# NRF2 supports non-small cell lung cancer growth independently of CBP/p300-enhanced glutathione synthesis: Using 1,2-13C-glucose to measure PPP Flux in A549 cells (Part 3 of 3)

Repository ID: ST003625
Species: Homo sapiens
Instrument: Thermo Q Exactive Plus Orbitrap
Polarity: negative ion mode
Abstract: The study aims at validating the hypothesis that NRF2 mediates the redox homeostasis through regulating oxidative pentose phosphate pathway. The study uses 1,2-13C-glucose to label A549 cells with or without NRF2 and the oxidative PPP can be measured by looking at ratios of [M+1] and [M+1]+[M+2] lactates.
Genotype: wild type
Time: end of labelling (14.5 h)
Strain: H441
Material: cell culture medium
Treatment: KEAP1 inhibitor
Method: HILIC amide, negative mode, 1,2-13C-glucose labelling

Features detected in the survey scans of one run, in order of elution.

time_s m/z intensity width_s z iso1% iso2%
91 129.990 9.2e4 6 - - -
91 349.251 4.1e5 11 - - -
91 257.939 7.6e4 14 - - -
92 248.948 1.1e5 4 - - -
92 111.080 9.2e4 8 - - -
92 107.043 1.1e5 2 - - -
93 146.907 1.2e5 3 - - -
93 249.002 9.4e4 3 - - -
93 248.940 8.1e4 2 - - -
94 130.991 7.5e5 6 - - -
94 248.846 5.4e5 4 - - -
94 155.070 2.9e5 14 - - -
94 207.050 1.8e5 6 - - -
94 183.006 1.6e5 7 - - -
94 75.007 1.5e5 2 - - -
94 190.883 1.1e5 10 - - -
94 149.993 2.2e5 43 - - -
94 267.047 1.3e5 13 - - -
94 210.025 9.5e4 7 - - -
95 137.023 9.0e4 4 - - -
95 147.029 1.7e5 7 - - -
95 192.883 1.3e5 16 - - -
95 249.100 5.0e5 4 - - -
95 371.255 1.8e5 11 - - -
96 116.971 8.7e4 4 - - -
96 116.933 1.8e5 3 - - -
96 434.251 1.3e5 9 - - -
96 240.035 1.3e5 6 - - -
96 129.018 1.2e5 9 - - -
96 176.038 8.0e4 6 - - -
96 107.035 2.7e5 1 - - -
96 105.044 1.8e5 1 - - -
96 124.050 1.5e5 1 - - -
96 237.061 8.8e4 6 - - -
96 133.051 8.6e4 2 - - -
97 142.040 7.9e4 6 - - -
97 111.019 1.7e5 5 - - -
98 75.007 2.7e5 9 - - -
98 146.907 1.1e5 6 - - -
98 173.117 9.7e4 8 - - -
98 116.971 7.4e4 2 - - -
98 89.014 3.2e5 1 - - -
98 95.980 7.7e4 3 - - -
98 209.045 2.2e5 6 - - -
98 177.039 1.3e5 6 - - -
99 249.098 5.0e5 2 - - -
99 223.019 1.5e5 24 - - -
99 383.881 5.3e5 37 - - -
99 169.876 2.4e5 13 - - -
99 185.081 7.5e4 7 - - -
99 381.881 5.4e5 37 - - -
99 127.075 8.6e4 19 - - -
99 135.970 1.0e6 2 - - -
99 217.020 2.1e5 16 - - -
99 172.021 1.5e5 6 - - -
99 92.024 1.3e5 2 - - -
100 174.995 1.4e5 6 - - -
100 60.001 1.3e5 6 - - -
100 214.144 1.2e5 5 - - -
100 175.107 1.1e5 5 - - -
100 262.988 7.8e4 13 - - -
100 89.014 6.5e5 2 - - -
100 248.846 5.1e5 7 - - -
100 132.922 1.9e5 35 - - -
100 116.933 1.7e5 2 - - -
101 60.019 2.0e5 1 - - -
101 89.014 7.2e5 1 - - -
101 120.037 1.0e5 30 - - -
101 241.108 8.9e4 11 - - -
101 263.984 8.5e4 5 - - -
102 87.007 1.0e6 8 - - -
102 116.933 1.7e5 2 - - -
102 169.873 1.0e5 3 - - -
102 61.985 9.9e4 9 - - -
102 215.023 6.4e5 16 1 7 -
102 62.003 1.2e5 4 - - -
102 99.924 1.1e5 3 - - -
102 114.026 1.1e6 6 - - -
102 72.016 1.2e5 9 - - -
103 130.991 9.0e5 3 - - -
103 101.023 6.4e5 6 1 9 -
103 179.046 5.4e5 16 - - -
103 249.100 5.2e5 10 - - -
103 248.842 3.0e5 2 - - -
103 169.876 2.3e5 7 - - -
103 113.023 1.2e5 17 - - -
103 270.073 1.1e5 6 - - -
103 220.060 1.1e5 5 - - -
103 128.034 9.7e4 6 - - -
103 192.066 6.1e5 8 - - -
103 279.160 2.4e5 6 - - -
103 225.052 1.1e5 14 - - -
103 265.148 7.6e4 14 - - -
103 106.040 1.0e6 1 - - -
103 248.983 6.3e5 28 - - -
104 249.095 1.5e5 3 - - -
104 184.084 9.5e4 10 - - -
105 132.037 5.6e5 12 - - -
105 71.013 2.0e5 20 - - -
105 116.933 1.8e5 3 - - -
